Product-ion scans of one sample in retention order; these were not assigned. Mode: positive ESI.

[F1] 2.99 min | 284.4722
70.0310 Th / 109
92.0200 Th / 112
108.0158 Th / 277
110.0437 Th / 999
111.0472 Th / 78
138.0404 Th / 55
155.9882 Th / 254
156.0551 Th / 483
157.0575 Th / 62
162.0798 Th / 68
166.0383 Th / 55
169.0760 Th / 159
207.1048 Th / 91
211.1004 Th / 491
228.1290 Th / 105
231.1077 Th / 115
235.1016 Th / 282
253.1156 Th / 76

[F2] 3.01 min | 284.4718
70.0316 Th / 183
92.0195 Th / 102
108.0163 Th / 170
110.0436 Th / 999
112.0600 Th / 73
115.0605 Th / 74
155.9881 Th / 215
156.0538 Th / 414
162.0811 Th / 84
169.0775 Th / 72
185.0831 Th / 80
207.1046 Th / 87
211.1015 Th / 449
217.0899 Th / 83
228.1292 Th / 100
231.1077 Th / 86
235.1024 Th / 229
253.1134 Th / 110

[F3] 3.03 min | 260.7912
70.0320 Th / 120
98.9458 Th / 999
110.0435 Th / 857
116.9585 Th / 489
130.9767 Th / 101
134.9710 Th / 250
148.9877 Th / 77
152.9841 Th / 80
156.0540 Th / 208
158.9773 Th / 67
162.0800 Th / 144
167.0020 Th / 65
176.9870 Th / 137
196.9952 Th / 80
207.1067 Th / 89
215.0038 Th / 133
217.0895 Th / 75
235.1023 Th / 149

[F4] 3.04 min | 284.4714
70.0322 Th / 206
93.0157 Th / 102
108.0159 Th / 159
110.0433 Th / 999
111.0462 Th / 92
115.0612 Th / 79
152.0491 Th / 71
155.9890 Th / 213
156.0547 Th / 472
162.0807 Th / 174
169.0800 Th / 90
207.1074 Th / 95
211.1022 Th / 549
228.1284 Th / 103
231.1053 Th / 115
235.1028 Th / 463
238.0705 Th / 203
253.1152 Th / 78

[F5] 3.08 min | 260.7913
70.0312 Th / 136
95.0302 Th / 68
98.9461 Th / 999
110.0435 Th / 683
111.0480 Th / 117
116.9589 Th / 456
117.9627 Th / 72
130.9753 Th / 139
134.9718 Th / 250
148.9903 Th / 79
156.0545 Th / 244
158.9746 Th / 100
162.0810 Th / 100
176.9890 Th / 126
194.9996 Th / 111
207.1048 Th / 86
215.0058 Th / 95
235.1038 Th / 154

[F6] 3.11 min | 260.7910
70.0327 Th / 183
83.0288 Th / 84
98.9463 Th / 999
110.0433 Th / 851
111.0498 Th / 93
116.9596 Th / 463
130.9768 Th / 91
134.9719 Th / 197
148.9909 Th / 81
152.9863 Th / 107
156.0546 Th / 307
158.9741 Th / 113
162.0820 Th / 96
166.0392 Th / 90
176.9864 Th / 168
194.9981 Th / 86
207.1077 Th / 101
235.1014 Th / 178

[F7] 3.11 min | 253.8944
70.0319 Th / 206
83.0291 Th / 79
84.0499 Th / 168
98.9460 Th / 230
110.0436 Th / 999
112.0598 Th / 120
129.0777 Th / 157
132.9336 Th / 144
142.9283 Th / 68
148.9897 Th / 81
150.9477 Th / 85
156.0547 Th / 343
173.9619 Th / 72
176.0973 Th / 138
195.0917 Th / 158
197.1095 Th / 137
231.1081 Th / 191
232.1122 Th / 78

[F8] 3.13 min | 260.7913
70.0331 Th / 60
83.0281 Th / 61
98.9461 Th / 999
110.0441 Th / 655
111.0483 Th / 77
112.0587 Th / 130
116.9594 Th / 363
130.9771 Th / 109
134.9718 Th / 170
148.9883 Th / 68
156.0536 Th / 304
158.9735 Th / 67
162.0811 Th / 171
176.9863 Th / 65
194.9964 Th / 61
207.1055 Th / 92
217.0914 Th / 92
235.1024 Th / 235

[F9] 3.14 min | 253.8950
70.0320 Th / 258
84.0494 Th / 167
98.9471 Th / 148
110.0435 Th / 999
112.0601 Th / 126
116.9588 Th / 74
129.0760 Th / 123
130.9743 Th / 71
148.9893 Th / 109
150.9476 Th / 61
155.9507 Th / 99
156.0534 Th / 289
176.0960 Th / 178
183.1293 Th / 63
195.0684 Th / 82
195.0950 Th / 121
197.1103 Th / 81
231.1080 Th / 276

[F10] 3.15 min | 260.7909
70.0320 Th / 90
98.9463 Th / 999
110.0437 Th / 589
112.0600 Th / 64
116.9593 Th / 400
123.0540 Th / 61
130.9769 Th / 101
134.9721 Th / 178
148.9908 Th / 72
152.9834 Th / 67
156.0544 Th / 258
158.9738 Th / 120
162.0822 Th / 112
167.0006 Th / 76
176.9909 Th / 81
194.9966 Th / 115
207.1060 Th / 94
235.1018 Th / 118

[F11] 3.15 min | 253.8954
70.0310 Th / 215
84.0505 Th / 140
93.0151 Th / 99
95.0302 Th / 86
98.9455 Th / 195
110.0439 Th / 999
112.0604 Th / 121
116.9588 Th / 152
129.0770 Th / 196
130.9754 Th / 114
132.9317 Th / 105
150.9463 Th / 86
156.0543 Th / 450
176.0983 Th / 222
195.0746 Th / 76
195.0906 Th / 89
197.1128 Th / 81
231.1079 Th / 199

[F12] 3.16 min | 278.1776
91.0251 Th / 346
98.9466 Th / 449
105.0428 Th / 377
108.0158 Th / 151
110.0422 Th / 192
116.9600 Th / 161
117.0437 Th / 382
124.0620 Th / 203
155.0631 Th / 299
191.0654 Th / 999
192.0710 Th / 377
193.0799 Th / 146
203.0684 Th / 251
204.0754 Th / 335
205.0843 Th / 209
218.0924 Th / 518
233.1183 Th / 687
278.1751 Th / 202

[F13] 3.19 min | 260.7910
70.0311 Th / 219
95.0311 Th / 87
98.9460 Th / 999
110.0434 Th / 921
112.0586 Th / 133
116.9590 Th / 422
134.9717 Th / 225
148.9906 Th / 77
152.9827 Th / 84
156.0544 Th / 355
162.0803 Th / 128
167.0006 Th / 73
176.9875 Th / 94
194.9984 Th / 102
207.1054 Th / 79
217.0890 Th / 86
235.1029 Th / 203
249.1275 Th / 76

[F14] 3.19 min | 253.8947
70.0308 Th / 211
72.0486 Th / 90
84.0497 Th / 207
93.0141 Th / 105
98.9470 Th / 235
110.0434 Th / 999
112.0589 Th / 150
116.9607 Th / 61
129.0762 Th / 137
132.9317 Th / 92
148.9892 Th / 82
156.0537 Th / 365
176.0992 Th / 130
183.1284 Th / 67
195.0960 Th / 166
197.1110 Th / 175
217.0921 Th / 60
231.1086 Th / 201

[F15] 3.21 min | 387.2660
178.0997 Th / 288
205.1130 Th / 999
206.1152 Th / 110

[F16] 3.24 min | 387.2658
110.0433 Th / 41
178.0997 Th / 267
205.1127 Th / 999
206.1155 Th / 132
231.1076 Th / 45

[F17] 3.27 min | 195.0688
70.0323 Th / 41
83.0288 Th / 71
98.0305 Th / 51
110.0435 Th / 284
123.0168 Th / 157
132.9332 Th / 42
138.0416 Th / 999
139.0447 Th / 41
154.0500 Th / 70
195.0688 Th / 228

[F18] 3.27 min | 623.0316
269.9236 Th / 45
289.9314 Th / 75
329.9477 Th / 45
331.9439 Th / 127
351.9515 Th / 100
353.9484 Th / 50
393.9639 Th / 226
395.9589 Th / 48
413.9710 Th / 159
415.9656 Th / 145
455.9820 Th / 184
457.9785 Th / 54
475.9900 Th / 214
477.9859 Th / 377
540.0040 Th / 999
541.0048 Th / 83
558.0151 Th / 329
623.0317 Th / 847

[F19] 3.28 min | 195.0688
70.0313 Th / 74
83.0284 Th / 93
98.0309 Th / 56
110.0432 Th / 349
123.0168 Th / 177
132.9340 Th / 43
138.0418 Th / 999
139.0438 Th / 41
150.9458 Th / 40
154.0506 Th / 68
195.0684 Th / 260

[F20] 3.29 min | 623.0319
125.9657 Th / 47
287.9353 Th / 52
289.9316 Th / 82
331.9445 Th / 137
349.9557 Th / 47
351.9512 Th / 102
393.9637 Th / 257
395.9589 Th / 46
413.9709 Th / 166
415.9671 Th / 128
455.9826 Th / 216
457.9784 Th / 64
475.9904 Th / 247
477.9850 Th / 366
540.0038 Th / 999
541.0079 Th / 89
558.0139 Th / 341
623.0314 Th / 861

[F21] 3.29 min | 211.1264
70.0321 Th / 969
72.0120 Th / 158
81.0124 Th / 140
83.0288 Th / 244
86.0653 Th / 231
93.0149 Th / 292
98.0300 Th / 580
110.0436 Th / 922
111.0486 Th / 88
114.0643 Th / 112
138.1039 Th / 999
153.0417 Th / 168
154.0512 Th / 824
155.0581 Th / 121
155.1321 Th / 116
183.1289 Th / 416
194.0995 Th / 113
211.1261 Th / 762

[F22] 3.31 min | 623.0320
269.9231 Th / 48
289.9309 Th / 82
290.9146 Th / 48
331.9446 Th / 132
351.9513 Th / 105
353.9468 Th / 55
393.9633 Th / 227
395.9594 Th / 49
413.9696 Th / 153
415.9662 Th / 154
455.9824 Th / 207
457.9779 Th / 65
475.9901 Th / 245
477.9853 Th / 372
540.0037 Th / 999
541.0058 Th / 91
558.0146 Th / 314
623.0311 Th / 772

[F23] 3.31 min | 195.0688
83.0293 Th / 91
98.0308 Th / 55
110.0433 Th / 306
123.0166 Th / 146
138.0418 Th / 999
139.0455 Th / 45
150.9460 Th / 50
154.0504 Th / 52
195.0682 Th / 246

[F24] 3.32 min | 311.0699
92.0194 Th / 143
108.0164 Th / 391
127.0245 Th / 43
141.0291 Th / 54
154.0382 Th / 118
155.0457 Th / 74
155.9887 Th / 369
156.0541 Th / 999
157.0571 Th / 57
173.0372 Th / 111
218.0058 Th / 84
230.0634 Th / 59
245.0878 Th / 129
311.0695 Th / 136

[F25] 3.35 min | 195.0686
70.0320 Th / 59
83.0287 Th / 52
110.0436 Th / 276
123.0166 Th / 129
132.9334 Th / 59
138.0415 Th / 999
139.0434 Th / 54
150.9453 Th / 65
154.0512 Th / 63
195.0686 Th / 271

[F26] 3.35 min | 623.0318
155.9882 Th / 109
156.0541 Th / 126
245.0884 Th / 45
311.0696 Th / 999
312.0733 Th / 134
313.0674 Th / 52
331.9445 Th / 84
351.9512 Th / 51
393.9643 Th / 143
413.9701 Th / 86
415.9652 Th / 82
455.9829 Th / 137
475.9894 Th / 147
477.9856 Th / 234
540.0038 Th / 603
541.0073 Th / 52
558.0150 Th / 200
623.0313 Th / 526

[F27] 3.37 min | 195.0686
70.0323 Th / 55
83.0294 Th / 90
98.0306 Th / 51
109.0118 Th / 42
110.0434 Th / 339
123.0166 Th / 156
132.9328 Th / 50
138.0416 Th / 999
139.0447 Th / 57
150.9463 Th / 44
154.0512 Th / 66
195.0685 Th / 252

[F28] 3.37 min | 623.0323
155.9894 Th / 78
156.0545 Th / 104
289.9307 Th / 76
311.0698 Th / 703
312.0729 Th / 93
331.9442 Th / 125
351.9511 Th / 83
393.9632 Th / 247
413.9703 Th / 141
415.9658 Th / 141
455.9818 Th / 195
457.9787 Th / 73
475.9899 Th / 225
477.9847 Th / 380
540.0038 Th / 999
541.0057 Th / 91
558.0151 Th / 354
623.0316 Th / 867

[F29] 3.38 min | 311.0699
92.0192 Th / 206
108.0163 Th / 483
127.0248 Th / 47
141.0287 Th / 60
154.0383 Th / 144
155.0458 Th / 69
155.9887 Th / 314
156.0541 Th / 999
157.0570 Th / 65
173.0377 Th / 128
218.0057 Th / 64
230.0634 Th / 56
245.0881 Th / 96
311.0690 Th / 91

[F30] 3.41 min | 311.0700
92.0190 Th / 164
108.0160 Th / 443
127.0247 Th / 41
141.0288 Th / 61
154.0388 Th / 125
155.0459 Th / 87
155.9883 Th / 314
156.0545 Th / 999
157.0571 Th / 60
173.0367 Th / 101
218.0056 Th / 64
230.0639 Th / 52
245.0877 Th / 103
311.0695 Th / 95

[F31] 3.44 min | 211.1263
70.0318 Th / 828
79.0242 Th / 90
81.0117 Th / 119
82.0205 Th / 102
83.0292 Th / 206
86.0655 Th / 256
93.0150 Th / 135
98.0300 Th / 800
110.0436 Th / 999
114.0641 Th / 375
125.0461 Th / 101
138.1032 Th / 740
153.0426 Th / 125
154.0511 Th / 800
156.0549 Th / 97
183.1280 Th / 237
194.0974 Th / 105
211.1274 Th / 604

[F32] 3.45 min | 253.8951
70.0314 Th / 301
84.0494 Th / 170
98.0318 Th / 73
98.9486 Th / 146
110.0437 Th / 999
111.0457 Th / 124
112.0588 Th / 121
129.0765 Th / 121
132.9346 Th / 73
148.9883 Th / 105
150.9459 Th / 72
156.0526 Th / 375
167.0967 Th / 77
176.0968 Th / 81
195.0650 Th / 61
195.0928 Th / 113
197.1088 Th / 64
231.1088 Th / 311

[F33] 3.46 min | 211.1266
70.0319 Th / 999
72.0119 Th / 158
83.0285 Th / 164
86.0650 Th / 215
93.0152 Th / 174
98.0302 Th / 491
110.0435 Th / 803
114.0648 Th / 337
127.0619 Th / 83
138.1031 Th / 739
153.0436 Th / 118
154.0506 Th / 862
155.0597 Th / 94
155.1312 Th / 147
156.0569 Th / 72
183.1293 Th / 222
194.0959 Th / 89
211.1254 Th / 554

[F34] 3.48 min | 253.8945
70.0312 Th / 290
84.0497 Th / 305
93.0146 Th / 101
95.0308 Th / 71
98.9457 Th / 233
110.0431 Th / 999
111.0463 Th / 79
112.0593 Th / 98
129.0765 Th / 212
132.9341 Th / 98
148.9866 Th / 66
156.0539 Th / 259
176.0968 Th / 145
194.1154 Th / 70
195.0919 Th / 65
197.1069 Th / 146
211.1258 Th / 62
231.1096 Th / 325

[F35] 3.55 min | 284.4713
70.0319 Th / 226
93.0147 Th / 60
110.0435 Th / 999
111.0464 Th / 98
129.0783 Th / 72
152.0464 Th / 154
155.9904 Th / 74
156.0539 Th / 378
162.0805 Th / 98
176.0997 Th / 59
185.0860 Th / 89
194.0742 Th / 58
211.1008 Th / 373
217.0895 Th / 69
228.1284 Th / 149
231.1090 Th / 94
235.1018 Th / 270
253.1119 Th / 125

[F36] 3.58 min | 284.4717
70.0319 Th / 112
83.0282 Th / 86
93.0150 Th / 57
110.0436 Th / 999
111.0473 Th / 126
112.0593 Th / 51
156.0539 Th / 502
162.0811 Th / 124
169.0744 Th / 49
185.0834 Th / 106
207.1055 Th / 134
211.1003 Th / 467
212.1050 Th / 64
217.0920 Th / 85
228.1291 Th / 91
231.1081 Th / 89
235.1047 Th / 276
266.1591 Th / 48

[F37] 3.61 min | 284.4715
70.0320 Th / 177
95.0306 Th / 56
110.0435 Th / 999
112.0595 Th / 111
115.0594 Th / 65
138.0395 Th / 56
152.0480 Th / 56
156.0540 Th / 436
162.0813 Th / 100
169.0753 Th / 97
185.0855 Th / 101
207.1060 Th / 75
211.1017 Th / 529
212.1064 Th / 52
228.1276 Th / 152
231.1080 Th / 97
235.1038 Th / 220
253.1146 Th / 55

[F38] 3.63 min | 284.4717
70.0318 Th / 105
93.0143 Th / 73
98.9438 Th / 67
110.0434 Th / 999
130.9774 Th / 83
138.0415 Th / 78
141.0776 Th / 73
156.0551 Th / 616
162.0812 Th / 94
176.0979 Th / 89
185.0849 Th / 100
207.1056 Th / 88
211.1023 Th / 569
212.1067 Th / 73
217.0896 Th / 116
228.1289 Th / 97
231.1064 Th / 88
235.1037 Th / 245

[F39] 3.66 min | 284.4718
70.0327 Th / 75
108.0141 Th / 69
110.0436 Th / 999
111.0451 Th / 105
130.9774 Th / 113
138.0415 Th / 66
156.0551 Th / 466
162.0804 Th / 67
176.0995 Th / 63
185.0841 Th / 68
207.1055 Th / 111
211.1008 Th / 306
217.0930 Th / 97
228.1309 Th / 151
231.1084 Th / 197
235.1036 Th / 262
236.1096 Th / 68
253.1138 Th / 111

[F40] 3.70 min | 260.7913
70.0310 Th / 86
93.0141 Th / 64
98.9460 Th / 999
110.0433 Th / 451
116.9590 Th / 447
120.0539 Th / 71
130.9761 Th / 261
134.9724 Th / 225
139.0754 Th / 66
148.9867 Th / 106
156.0541 Th / 118
157.9906 Th / 84
162.0797 Th / 163
167.0014 Th / 84
176.9874 Th / 131
194.9955 Th / 81
207.1058 Th / 76
235.1040 Th / 106

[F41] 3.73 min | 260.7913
83.0279 Th / 70
98.9460 Th / 999
110.0436 Th / 526
111.0489 Th / 79
116.9583 Th / 355
120.0548 Th / 64
130.9787 Th / 149
134.9718 Th / 191
138.0407 Th / 82
148.9891 Th / 108
154.0532 Th / 62
156.0546 Th / 218
158.9795 Th / 75
162.0797 Th / 85
176.9855 Th / 167
195.0034 Th / 65
207.1086 Th / 84
235.1014 Th / 116

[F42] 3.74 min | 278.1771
91.0240 Th / 388
105.0416 Th / 481
115.0273 Th / 123
117.0430 Th / 568
129.0442 Th / 225
155.0628 Th / 387
178.0570 Th / 289
179.0645 Th / 358
191.0661 Th / 999
192.0720 Th / 233
193.0811 Th / 166
203.0671 Th / 323
204.0744 Th / 353
205.0826 Th / 555
217.0840 Th / 119
218.0919 Th / 680
233.1162 Th / 826
278.1772 Th / 374

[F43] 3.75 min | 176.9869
91.0233 Th / 326
98.9457 Th / 999
116.9577 Th / 410
117.0453 Th / 294
152.0377 Th / 878

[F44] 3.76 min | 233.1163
91.0241 Th / 398
105.0416 Th / 257
115.0268 Th / 185
117.0426 Th / 279
129.0445 Th / 141
155.0627 Th / 199
178.0571 Th / 339
179.0630 Th / 126
190.0591 Th / 168
191.0658 Th / 739
192.0716 Th / 175
202.0588 Th / 199
203.0669 Th / 884
204.0743 Th / 653
205.0820 Th / 546
217.0838 Th / 435
218.0914 Th / 999
233.1154 Th / 441

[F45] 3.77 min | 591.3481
117.0433 Th / 40
233.1166 Th / 217
234.1201 Th / 40
278.1772 Th / 999
279.1804 Th / 237

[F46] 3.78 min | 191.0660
110.0443 Th / 52
123.0172 Th / 28
138.0424 Th / 95
152.0389 Th / 32
165.0482 Th / 336
178.0573 Th / 73
189.0505 Th / 660
191.0657 Th / 999

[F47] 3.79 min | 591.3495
233.1164 Th / 183
234.1194 Th / 48
278.1772 Th / 999
279.1808 Th / 239

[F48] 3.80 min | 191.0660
83.0282 Th / 31
98.9460 Th / 30
110.0429 Th / 68
115.0271 Th / 27
116.9585 Th / 27
138.0420 Th / 128
152.0374 Th / 43
165.0479 Th / 382
176.0405 Th / 33
178.0575 Th / 76
189.0503 Th / 661
191.0660 Th / 999

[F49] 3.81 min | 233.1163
91.0242 Th / 397
105.0410 Th / 250
115.0269 Th / 158
117.0432 Th / 337
129.0439 Th / 121
155.0624 Th / 230
178.0573 Th / 343
179.0634 Th / 139
190.0586 Th / 197
191.0659 Th / 763
192.0728 Th / 222
202.0597 Th / 176
203.0672 Th / 999
204.0751 Th / 679
205.0823 Th / 438
217.0840 Th / 536
218.0916 Th / 898
233.1158 Th / 497

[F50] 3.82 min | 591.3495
233.1161 Th / 186
234.1203 Th / 43
278.1774 Th / 999
279.1812 Th / 243

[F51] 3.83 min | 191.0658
98.9450 Th / 28
110.0437 Th / 93
115.0258 Th / 45
138.0422 Th / 167
165.0480 Th / 391
166.0497 Th / 55
178.0570 Th / 96
189.0508 Th / 697
191.0656 Th / 999

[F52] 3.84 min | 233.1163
91.0240 Th / 375
105.0416 Th / 241
115.0273 Th / 171
117.0429 Th / 327
129.0443 Th / 154
141.0462 Th / 121
155.0629 Th / 187
178.0571 Th / 355
190.0590 Th / 179
191.0663 Th / 777
192.0721 Th / 189
202.0596 Th / 185
203.0674 Th / 999
204.0744 Th / 581
205.0820 Th / 443
217.0837 Th / 389
218.0913 Th / 734
233.1165 Th / 413

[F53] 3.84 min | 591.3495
233.1164 Th / 208
234.1192 Th / 50
278.1770 Th / 999
279.1812 Th / 254

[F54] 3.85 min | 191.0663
83.0297 Th / 32
109.0126 Th / 26
110.0449 Th / 84
115.0282 Th / 54
123.0173 Th / 39
138.0416 Th / 190
152.0410 Th / 30
165.0480 Th / 406
166.0539 Th / 26
178.0567 Th / 66
189.0501 Th / 612
191.0657 Th / 999

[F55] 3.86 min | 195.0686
83.0290 Th / 81
98.0304 Th / 42
109.0118 Th / 41
110.0434 Th / 304
123.0168 Th / 201
138.0417 Th / 999
139.0444 Th / 64
154.0513 Th / 67
195.0680 Th / 248

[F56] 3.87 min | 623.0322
269.9233 Th / 53
287.9363 Th / 46
289.9315 Th / 68
311.9368 Th / 45
331.9433 Th / 124
351.9519 Th / 92
393.9639 Th / 218
395.9593 Th / 51
413.9708 Th / 144
415.9661 Th / 131
455.9832 Th / 187
457.9793 Th / 61
475.9893 Th / 237
477.9844 Th / 387
540.0040 Th / 999
541.0064 Th / 79
558.0153 Th / 325
623.0317 Th / 820

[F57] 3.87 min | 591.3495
233.1163 Th / 200
234.1206 Th / 49
278.1774 Th / 999
279.1814 Th / 243

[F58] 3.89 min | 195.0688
83.0291 Th / 93
109.0114 Th / 57
110.0435 Th / 297
123.0168 Th / 231
132.9323 Th / 43
138.0416 Th / 999
139.0453 Th / 62
154.0500 Th / 62
195.0686 Th / 234

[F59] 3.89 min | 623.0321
269.9240 Th / 54
289.9310 Th / 67
290.9160 Th / 45
331.9438 Th / 113
351.9517 Th / 84
353.9461 Th / 48
373.9575 Th / 50
393.9633 Th / 231
413.9702 Th / 146
415.9665 Th / 138
455.9829 Th / 230
457.9788 Th / 53
475.9892 Th / 235
477.9845 Th / 374
540.0037 Th / 999
541.0067 Th / 85
558.0148 Th / 338
623.0309 Th / 831

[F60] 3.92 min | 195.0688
83.0286 Th / 84
98.0312 Th / 58
109.0124 Th / 53
110.0437 Th / 306
123.0164 Th / 190
138.0417 Th / 999
154.0506 Th / 44
195.0684 Th / 231

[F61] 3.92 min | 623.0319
269.9221 Th / 48
289.9307 Th / 70
290.9145 Th / 52
331.9440 Th / 128
351.9507 Th / 102
353.9467 Th / 54
373.9569 Th / 51
393.9635 Th / 220
413.9706 Th / 140
415.9669 Th / 136
455.9830 Th / 204
457.9779 Th / 68
475.9901 Th / 227
477.9851 Th / 393
540.0041 Th / 999
541.0067 Th / 96
558.0144 Th / 322
623.0313 Th / 880

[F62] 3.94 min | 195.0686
83.0292 Th / 82
109.0117 Th / 48
110.0437 Th / 276
123.0163 Th / 153
138.0415 Th / 999
139.0452 Th / 53
154.0500 Th / 50
195.0682 Th / 241

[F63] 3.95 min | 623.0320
269.9225 Th / 51
289.9307 Th / 76
331.9438 Th / 142
333.9387 Th / 48
351.9512 Th / 89
353.9471 Th / 51
393.9635 Th / 234
395.9603 Th / 49
413.9706 Th / 145
415.9654 Th / 147
455.9830 Th / 213
457.9802 Th / 61
475.9908 Th / 243
477.9851 Th / 391
540.0039 Th / 999
541.0063 Th / 94
558.0151 Th / 337
623.0310 Th / 853

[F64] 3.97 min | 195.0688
83.0286 Th / 70
109.0117 Th / 66
110.0435 Th / 326
123.0165 Th / 173
138.0416 Th / 999
139.0448 Th / 46
154.0512 Th / 45
195.0684 Th / 242

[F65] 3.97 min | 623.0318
269.9226 Th / 52
289.9318 Th / 83
329.9480 Th / 54
331.9439 Th / 131
351.9523 Th / 104
353.9461 Th / 57
393.9635 Th / 237
395.9589 Th / 49
413.9702 Th / 147
415.9666 Th / 136
455.9828 Th / 216
457.9792 Th / 53
475.9897 Th / 231
477.9850 Th / 374
540.0037 Th / 999
541.0074 Th / 86
558.0150 Th / 315
623.0313 Th / 807

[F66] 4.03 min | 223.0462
84.9295 Th / 59
110.0436 Th / 67
132.9894 Th / 75
148.9872 Th / 69
151.0002 Th / 83
169.0144 Th / 70
190.9823 Th / 419
196.9581 Th / 57
207.0135 Th / 467
208.9940 Th / 999
209.9915 Th / 80
210.9884 Th / 186
214.9696 Th / 81

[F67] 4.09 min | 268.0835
98.9487 Th / 52
130.0371 Th / 53
130.9772 Th / 50
169.0718 Th / 56
184.0917 Th / 889
185.0936 Th / 139
196.0922 Th / 56
212.0891 Th / 607
213.0901 Th / 57
268.0832 Th / 999

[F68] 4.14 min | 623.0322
322.0945 Th / 999
323.0978 Th / 159
477.9852 Th / 46
540.0040 Th / 116
623.0313 Th / 99

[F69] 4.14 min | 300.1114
184.0921 Th / 100
212.0894 Th / 179
268.0832 Th / 999
269.0864 Th / 137
286.0948 Th / 58

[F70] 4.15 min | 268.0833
156.0580 Th / 53
184.0922 Th / 968
185.0955 Th / 129
212.0890 Th / 670
213.0929 Th / 67
268.0827 Th / 999

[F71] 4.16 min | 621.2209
322.0944 Th / 999
323.0978 Th / 224
393.9629 Th / 53
455.9811 Th / 52
475.9895 Th / 54
477.9845 Th / 85
540.0032 Th / 242
558.0142 Th / 81

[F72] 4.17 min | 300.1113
184.0922 Th / 114
212.0896 Th / 187
268.0831 Th / 999
269.0868 Th / 143
286.0950 Th / 67

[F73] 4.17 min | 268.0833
156.0583 Th / 47
184.0922 Th / 987
185.0950 Th / 117
212.0892 Th / 672
213.0915 Th / 77
268.0832 Th / 999

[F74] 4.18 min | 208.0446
70.0309 Th / 443
70.9473 Th / 564
86.0652 Th / 248
98.0312 Th / 841
114.0629 Th / 481
130.9760 Th / 272
137.0443 Th / 202
138.1030 Th / 921
154.0517 Th / 815
155.1315 Th / 523
183.1272 Th / 999
184.0919 Th / 771
185.0968 Th / 292

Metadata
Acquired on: impact HD
Sample: run type: pooled QC
Project: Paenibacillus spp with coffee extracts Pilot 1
